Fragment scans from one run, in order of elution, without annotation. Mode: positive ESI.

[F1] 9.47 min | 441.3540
83.085  24.5; 109.102  21.0; 207.176  100.0; 208.179  13.7; 219.175  19.3; 285.187  13.9; 301.180  24.1; 315.231  21.6; 341.015  14.4; 425.339  18.2

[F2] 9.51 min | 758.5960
184.074  100.0; 185.077  6.4

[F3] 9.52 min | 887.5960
591.260  100.0; 592.263  45.7; 593.266  9.7; 608.266  9.2; 609.271  55.0; 610.270  23.4; 611.257  4.8; 869.557  47.9; 870.560  35.1; 871.564  10.9

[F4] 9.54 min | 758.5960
184.074  100.0; 185.078  6.7

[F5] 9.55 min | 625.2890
521.255  23.1; 538.257  80.5; 539.260  28.8; 565.243  100.0; 566.247  58.6; 567.258  14.8; 581.278  30.4; 582.281  14.5; 607.256  52.0; 608.259  27.4

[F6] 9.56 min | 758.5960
184.074  100.0; 185.077  7.1

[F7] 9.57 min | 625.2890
133.088  25.5; 455.372  23.7; 527.113  50.8; 538.259  79.6; 539.262  36.1; 565.243  100.0; 566.252  47.5; 581.276  33.1; 607.259  38.8; 609.447  40.5

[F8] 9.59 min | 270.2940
57.071  3.7; 71.086  15.1; 158.155  100.0; 159.158  9.5

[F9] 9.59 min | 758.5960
184.074  100.0; 185.076  5.9

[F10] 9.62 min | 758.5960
184.074  100.0; 185.077  6.6

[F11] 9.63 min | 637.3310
283.264  9.1; 311.303  4.4; 469.351  6.0; 525.182  13.5; 526.181  5.8; 581.242  100.0; 582.244  24.7; 583.248  8.7; 619.252  15.4; 619.405  4.0

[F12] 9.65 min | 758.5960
184.074  100.0; 185.078  6.7

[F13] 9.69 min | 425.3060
301.142  13.2; 315.122  11.9; 317.135  5.8; 365.195  17.8; 385.178  100.0; 386.183  21.9; 387.182  5.9

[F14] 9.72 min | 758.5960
184.074  100.0; 184.113  2.2; 185.077  6.5

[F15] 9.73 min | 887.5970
591.262  100.0; 592.265  40.4; 593.264  8.6; 608.261  12.7; 609.271  60.1; 610.273  21.6; 611.277  5.1; 869.558  48.2; 870.560  32.9; 871.561  10.3

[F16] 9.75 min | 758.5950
184.074  100.0; 184.113  2.2; 185.077  7.0

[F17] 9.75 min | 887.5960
591.260  100.0; 592.264  40.4; 593.267  8.9; 608.260  12.1; 609.270  56.6; 610.274  22.0; 611.270  5.6; 869.556  49.1; 870.560  31.5; 871.566  8.7

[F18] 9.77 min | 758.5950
184.074  100.0; 184.113  2.2; 185.077  6.5

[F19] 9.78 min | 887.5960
591.259  100.0; 592.261  37.7; 593.266  8.7; 608.259  11.2; 609.269  54.2; 610.274  20.4; 611.280  4.4; 869.555  45.8; 870.560  29.8; 871.560  8.1

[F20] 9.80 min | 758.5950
184.074  100.0; 184.113  2.2; 185.077  6.8

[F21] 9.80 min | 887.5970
591.261  100.0; 592.263  42.2; 593.269  9.3; 608.261  11.5; 609.270  55.8; 610.273  23.7; 611.270  4.9; 869.554  49.6; 870.560  32.3; 871.562  11.3

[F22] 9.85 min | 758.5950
184.074  100.0; 184.113  2.5; 185.077  6.9

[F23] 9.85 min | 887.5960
591.259  100.0; 592.263  38.8; 593.264  9.5; 608.260  9.4; 609.270  55.9; 610.272  21.9; 611.274  5.6; 869.555  50.3; 870.559  30.6; 871.564  10.3

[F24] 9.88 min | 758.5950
184.074  100.0; 184.114  2.6; 185.077  7.0

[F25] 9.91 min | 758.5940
184.074  100.0; 184.113  2.7; 185.077  7.4

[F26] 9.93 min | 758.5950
184.074  100.0; 184.113  2.5; 185.077  6.7

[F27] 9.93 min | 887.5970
591.260  100.0; 592.262  39.5; 593.265  9.2; 608.261  9.3; 609.269  55.1; 610.274  21.1; 611.275  5.3; 869.556  50.5; 870.560  32.1; 871.559  10.7

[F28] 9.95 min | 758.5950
184.074  100.0; 184.113  2.5; 185.077  7.0

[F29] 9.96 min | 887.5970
591.260  100.0; 592.262  44.1; 593.267  7.9; 608.259  9.6; 609.270  54.4; 610.273  22.3; 611.277  4.8; 869.556  50.1; 870.559  28.6; 871.563  10.0

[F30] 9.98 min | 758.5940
184.074  100.0; 184.113  2.4; 185.077  7.0

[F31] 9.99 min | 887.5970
591.260  100.0; 592.263  39.3; 593.265  9.0; 608.260  7.6; 609.270  52.4; 610.273  19.3; 611.270  5.2; 869.556  49.3; 870.559  29.6; 871.561  8.7

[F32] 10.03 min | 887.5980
591.260  100.0; 592.263  42.2; 593.266  9.7; 608.260  8.7; 609.271  53.9; 610.273  21.2; 611.274  4.7; 869.555  47.4; 870.560  32.6; 871.564  10.8

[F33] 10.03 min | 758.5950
184.074  100.0; 184.113  2.3; 185.077  6.9

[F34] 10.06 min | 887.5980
591.260  100.0; 592.263  43.3; 593.266  8.6; 608.261  10.3; 609.270  56.1; 610.274  22.8; 611.275  5.3; 869.556  48.4; 870.561  30.2; 871.564  8.9

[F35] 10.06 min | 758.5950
184.074  100.0; 184.113  2.3; 185.077  7.1

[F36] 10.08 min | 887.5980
591.260  100.0; 592.263  41.5; 593.265  8.6; 608.261  10.5; 609.270  54.2; 610.273  22.0; 611.280  4.9; 869.556  48.3; 870.559  33.2; 871.565  10.3

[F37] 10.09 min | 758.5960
184.074  100.0; 184.113  2.4; 185.077  7.8

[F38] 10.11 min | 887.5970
591.261  100.0; 592.263  40.5; 593.268  9.3; 608.260  8.1; 609.270  56.9; 610.274  22.5; 611.277  5.2; 869.555  49.0; 870.560  32.1; 871.564  10.2

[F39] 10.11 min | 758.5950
184.074  100.0; 184.112  2.3; 185.078  7.6

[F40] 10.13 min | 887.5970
591.261  100.0; 592.263  41.3; 593.265  9.6; 608.262  10.0; 609.271  55.3; 610.274  20.0; 611.274  5.4; 869.557  47.2; 870.560  31.8; 871.560  10.2

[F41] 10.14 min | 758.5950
184.074  100.0; 184.113  2.2; 185.077  8.2

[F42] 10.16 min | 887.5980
591.260  100.0; 592.263  41.6; 593.268  9.3; 608.259  9.2; 609.271  56.2; 610.274  20.8; 611.275  5.1; 869.556  48.6; 870.560  31.7; 871.563  9.3

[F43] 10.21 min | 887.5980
591.261  100.0; 592.264  40.0; 593.265  8.4; 608.261  9.5; 609.271  54.7; 610.275  19.3; 611.274  5.2; 869.557  47.7; 870.560  30.5; 871.564  10.5

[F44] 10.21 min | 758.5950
184.074  100.0; 185.078  6.5

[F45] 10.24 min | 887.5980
591.261  100.0; 592.263  40.9; 593.267  8.8; 608.263  8.9; 609.271  55.9; 610.274  22.8; 611.277  4.8; 869.557  51.6; 870.559  32.2; 871.564  10.5

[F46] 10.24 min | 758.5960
184.074  100.0; 185.077  7.3

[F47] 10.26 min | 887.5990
591.261  100.0; 592.264  40.2; 593.266  8.3; 608.261  10.8; 609.271  52.2; 610.274  20.3; 611.272  5.3; 869.556  48.2; 870.561  29.2; 871.563  10.5

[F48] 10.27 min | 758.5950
184.074  100.0; 185.077  6.8

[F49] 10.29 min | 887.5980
591.260  100.0; 592.263  40.5; 593.264  7.4; 608.260  9.7; 609.270  52.4; 610.273  21.7; 611.273  5.0; 869.556  49.6; 870.560  31.5; 871.561  9.7

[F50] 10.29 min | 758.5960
184.074  100.0; 185.077  7.2

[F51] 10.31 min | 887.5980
591.261  100.0; 592.263  41.3; 593.265  9.1; 608.262  9.2; 609.271  50.7; 610.274  20.9; 611.274  5.6; 869.558  46.5; 870.560  31.8; 871.561  9.8

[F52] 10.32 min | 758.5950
184.074  100.0; 185.077  7.6

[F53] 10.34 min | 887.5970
591.260  100.0; 592.264  40.9; 593.266  8.7; 608.260  10.3; 609.270  56.4; 610.274  22.2; 611.275  4.7; 869.556  46.7; 870.560  31.2; 871.563  10.5

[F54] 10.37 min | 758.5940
184.074  100.0; 185.077  7.2

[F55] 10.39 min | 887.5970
591.260  100.0; 592.263  39.0; 593.265  8.9; 608.261  9.2; 609.270  54.6; 610.274  21.1; 611.275  4.7; 869.557  47.6; 870.560  29.8; 871.563  9.5

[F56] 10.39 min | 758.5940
184.074  100.0; 185.078  8.1

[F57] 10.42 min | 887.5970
591.260  100.0; 592.263  40.4; 593.268  9.2; 608.263  10.4; 609.270  55.8; 610.273  20.9; 611.273  4.6; 869.557  48.5; 870.559  29.7; 871.562  8.9

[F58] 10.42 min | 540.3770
539.397  1.5; 539.521  2.4; 540.356  100.0; 540.421  2.5; 540.534  1.7; 540.858  58.3

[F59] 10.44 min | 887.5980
591.260  100.0; 592.263  38.6; 593.266  8.5; 608.260  9.7; 609.270  54.7; 610.274  20.9; 611.274  5.2; 869.556  44.4; 870.559  30.1; 871.562  10.4

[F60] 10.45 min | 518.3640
281.051  100.0

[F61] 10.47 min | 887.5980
591.260  100.0; 592.263  39.6; 593.267  8.7; 608.260  9.0; 609.271  52.4; 610.273  19.9; 611.274  4.6; 869.557  47.4; 870.561  29.7; 871.562  9.8

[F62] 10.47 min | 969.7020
969.580  0.8; 969.669  100.0; 969.763  2.4

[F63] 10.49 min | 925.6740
925.545  1.4; 925.643  100.0; 925.734  3.0

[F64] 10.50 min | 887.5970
591.260  100.0; 592.263  38.2; 593.265  9.0; 608.261  9.9; 609.271  51.8; 610.273  21.2; 611.274  4.8; 869.557  47.4; 870.560  29.9; 871.561  9.4

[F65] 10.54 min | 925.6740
839.592  100.0; 840.598  50.1

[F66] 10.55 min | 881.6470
607.253  100.0

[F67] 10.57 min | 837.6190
837.507  0.8; 837.590  100.0; 837.678  2.7

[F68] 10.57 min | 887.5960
591.261  100.0; 592.264  39.3; 593.266  8.9; 608.262  9.9; 609.271  53.4; 610.273  20.9; 611.275  4.9; 869.557  43.9; 870.559  30.3; 871.562  9.0

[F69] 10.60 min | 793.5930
793.480  1.1; 793.565  100.0; 793.649  2.8

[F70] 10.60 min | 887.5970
591.260  100.0; 592.263  39.4; 593.265  9.7; 608.261  9.9; 609.270  53.7; 610.272  21.0; 611.277  4.4; 869.556  49.5; 870.560  31.0; 871.561  10.6

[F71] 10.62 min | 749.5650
749.453  0.9; 749.538  100.0; 749.621  3.1

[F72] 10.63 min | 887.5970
591.261  100.0; 592.264  43.0; 593.267  9.0; 608.259  9.5; 609.271  55.0; 610.273  21.7; 611.274  5.2; 869.556  47.2; 870.560  29.5; 871.563  9.2

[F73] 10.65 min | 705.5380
705.133  2.2; 705.409  0.6; 705.443  0.9; 705.513  100.0; 705.593  3.0

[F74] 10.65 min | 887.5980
591.261  100.0; 592.264  39.8; 593.266  8.8; 608.261  10.1; 609.270  56.1; 610.273  21.7; 611.274  4.8; 869.556  48.2; 870.560  31.5; 871.562  10.1

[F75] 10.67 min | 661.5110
607.389  100.0

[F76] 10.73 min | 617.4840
616.449  0.7; 616.580  0.5; 617.338  0.7; 617.377  0.6; 617.460  100.0; 617.535  2.5

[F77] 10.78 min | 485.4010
443.210  100.0

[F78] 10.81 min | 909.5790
355.072  6.2; 371.102  6.1; 372.106  3.8; 587.261  4.7; 613.247  5.3; 630.235  7.1; 631.252  100.0; 632.255  46.4; 633.257  10.2

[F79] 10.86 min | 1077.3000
355.068  44.2; 356.071  73.6; 357.075  42.2; 358.065  47.2; 371.096  44.3; 373.101  100.0; 430.089  54.4; 431.088  59.7; 447.118  58.9; 909.555  46.1

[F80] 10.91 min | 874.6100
534.257  16.4; 535.261  19.0; 593.274  30.1; 594.276  96.1; 595.281  100.0; 596.286  20.7; 872.573  56.2

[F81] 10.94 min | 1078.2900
358.067  34.3; 909.557  100.0

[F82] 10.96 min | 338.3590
256.264  100.0; 257.267  18.7

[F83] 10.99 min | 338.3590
83.086  2.3; 256.264  100.0; 257.268  20.5; 298.312  4.5; 303.303  2.3

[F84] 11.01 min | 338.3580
83.086  3.4; 256.264  100.0; 257.267  17.8; 298.312  4.3; 303.305  2.2

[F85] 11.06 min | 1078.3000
357.074  34.1; 373.103  39.0; 374.105  35.6; 413.266  43.1; 685.426  25.2; 686.437  100.0; 687.435  49.9; 909.523  31.3; 909.563  39.0; 910.544  53.9

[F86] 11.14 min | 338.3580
83.086  40.6; 95.087  27.0; 97.102  45.2; 111.118  33.8; 135.118  34.8; 149.133  27.2; 256.263  35.9; 303.305  83.5; 321.316  100.0; 322.319  30.1

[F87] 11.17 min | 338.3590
83.086  38.9; 95.086  29.1; 97.102  50.3; 109.102  25.0; 111.118  35.6; 135.118  33.4; 149.133  28.5; 303.305  86.4; 321.316  100.0; 322.319  27.5

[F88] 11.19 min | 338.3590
83.086  41.9; 95.086  28.3; 97.102  49.8; 111.117  35.9; 114.092  24.9; 135.118  31.7; 149.133  29.6; 303.305  81.7; 321.316  100.0; 322.319  28.2

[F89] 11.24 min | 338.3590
83.086  41.0; 95.086  28.5; 97.102  54.6; 109.102  27.8; 111.117  38.8; 135.118  31.9; 149.133  32.0; 256.263  43.1; 303.305  84.7; 321.315  100.0

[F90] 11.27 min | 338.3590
83.086  43.2; 95.086  27.0; 97.102  41.6; 111.117  30.2; 114.092  26.3; 135.118  26.0; 149.134  25.4; 256.264  53.2; 303.305  84.8; 321.315  100.0

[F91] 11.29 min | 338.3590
83.086  44.9; 95.086  30.6; 97.102  48.1; 109.102  30.1; 111.118  32.7; 135.117  35.8; 256.264  64.9; 303.304  78.2; 321.315  100.0; 322.319  28.0

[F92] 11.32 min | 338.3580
83.086  42.4; 95.086  30.7; 97.102  45.1; 111.117  37.3; 135.118  27.2; 149.133  27.4; 256.262  64.4; 303.304  86.6; 321.315  100.0; 322.320  31.0

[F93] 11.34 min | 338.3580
81.070  28.1; 83.086  35.8; 95.086  27.2; 97.102  40.5; 111.118  25.8; 135.118  28.3; 149.132  24.9; 256.263  81.2; 303.304  81.2; 321.315  100.0

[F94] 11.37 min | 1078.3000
373.098  39.7; 909.537  100.0; 909.568  47.1; 910.543  70.1; 1063.774  53.3; 1076.786  64.9

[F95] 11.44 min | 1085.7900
999.701  100.0

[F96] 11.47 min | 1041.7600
1041.635  1.1; 1041.727  100.0; 1041.825  2.9

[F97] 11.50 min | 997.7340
997.598  1.1; 997.700  100.0; 997.798  2.6

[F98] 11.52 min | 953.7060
953.506  0.7; 953.574  0.7; 953.674  100.0; 953.773  2.2; 954.088  0.7

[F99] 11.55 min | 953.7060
953.511  1.0; 953.589  0.7; 953.674  100.0; 953.768  2.9

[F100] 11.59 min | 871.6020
533.244  8.9; 533.267  9.2; 592.264  29.8; 593.275  100.0; 594.277  31.4; 595.282  8.2; 611.469  9.9; 627.460  15.3; 645.466  10.2; 853.477  18.3

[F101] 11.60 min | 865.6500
236.774  83.6; 472.803  44.4; 488.777  58.0; 507.399  67.4; 604.534  58.4; 605.459  68.3; 605.484  100.0; 605.537  49.8; 606.483  59.0; 607.482  90.4

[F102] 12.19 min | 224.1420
79.054  8.7; 93.071  28.4; 97.969  7.1; 119.051  5.6; 121.066  26.9; 165.055  100.0; 165.914  8.2; 166.060  7.2; 167.912  11.6; 168.948  10.3

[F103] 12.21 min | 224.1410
79.054  9.7; 93.070  37.2; 97.968  8.9; 121.065  34.9; 165.056  100.0; 165.913  7.6; 166.059  10.4; 167.913  15.0; 168.947  9.6; 185.900  6.1

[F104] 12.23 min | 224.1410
79.055  8.0; 93.070  23.2; 97.968  8.0; 119.050  5.9; 121.066  24.9; 141.959  7.0; 165.055  100.0; 165.912  8.3; 166.060  11.8; 167.911  11.4

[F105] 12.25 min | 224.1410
79.054  8.6; 93.071  26.9; 97.969  12.2; 119.050  4.6; 121.066  25.8; 141.959  5.3; 165.055  100.0; 166.059  7.1; 167.912  18.5; 168.943  8.3

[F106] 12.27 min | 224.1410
79.056  7.0; 93.070  32.8; 97.970  7.6; 121.065  29.8; 153.912  4.8; 165.056  100.0; 165.913  5.2; 166.059  8.3; 167.912  13.0; 185.903  5.8

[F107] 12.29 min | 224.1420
79.054  6.8; 93.070  36.0; 97.969  10.7; 119.051  5.9; 121.065  40.5; 153.912  6.2; 165.056  100.0; 165.912  4.9; 166.057  8.7; 167.911  15.4

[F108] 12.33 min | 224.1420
79.055  10.3; 93.070  27.1; 97.969  8.8; 121.065  28.1; 141.959  4.1; 153.915  3.8; 165.056  100.0; 166.058  8.4; 167.913  8.5; 168.947  5.4

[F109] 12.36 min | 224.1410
79.055  6.0; 93.071  31.5; 97.970  5.7; 119.048  5.2; 121.065  34.3; 153.914  4.5; 165.055  100.0; 166.059  9.4; 167.912  13.1; 168.950  4.3

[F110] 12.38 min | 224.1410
79.054  8.8; 93.071  29.1; 97.970  7.7; 121.066  27.5; 141.959  3.7; 165.055  100.0; 165.913  7.1; 166.060  9.8; 167.911  11.2; 168.949  3.8

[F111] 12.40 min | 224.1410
58.064  3.1; 60.081  4.2; 79.054  7.7; 93.070  28.8; 97.969  5.3; 121.066  29.0; 165.056  100.0; 166.058  8.5; 167.911  9.4; 169.904  3.6

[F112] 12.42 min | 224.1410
79.055  8.5; 93.071  30.6; 97.970  7.8; 119.048  7.5; 121.066  29.1; 165.055  100.0; 165.912  5.2; 166.059  9.1; 167.912  11.7; 169.906  4.5

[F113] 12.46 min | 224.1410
58.065  5.0; 79.055  6.8; 93.070  32.1; 97.971  10.2; 121.066  28.6; 141.959  7.3; 165.055  100.0; 165.913  5.0; 166.057  11.4; 167.912  10.3

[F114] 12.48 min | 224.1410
79.055  10.0; 93.070  31.6; 97.969  4.9; 119.051  6.3; 121.065  25.9; 153.913  10.3; 165.055  100.0; 165.912  7.3; 166.058  11.8; 167.913  10.8

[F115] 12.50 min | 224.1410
79.055  5.5; 93.070  34.6; 97.969  8.0; 119.051  5.8; 121.066  25.9; 141.960  4.8; 165.055  100.0; 165.912  8.0; 166.058  7.3; 167.911  10.3

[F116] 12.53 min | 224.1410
79.054  11.0; 93.070  45.0; 97.970  7.5; 121.066  39.1; 153.911  6.3; 165.055  100.0; 165.912  8.1; 166.060  12.8; 167.913  17.8; 168.948  5.8

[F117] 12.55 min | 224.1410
79.054  12.1; 93.071  29.4; 121.065  32.4; 122.069  5.8; 153.912  5.9; 165.055  100.0; 165.914  4.9; 166.055  5.3; 167.913  11.0; 168.951  7.0

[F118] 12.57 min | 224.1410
79.055  7.3; 93.071  29.3; 97.969  8.4; 121.066  26.7; 153.911  6.1; 165.055  100.0; 165.913  4.7; 166.057  10.9; 167.911  14.7; 185.902  5.9

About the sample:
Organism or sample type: Camellia sinensis
Material: green tea
Study: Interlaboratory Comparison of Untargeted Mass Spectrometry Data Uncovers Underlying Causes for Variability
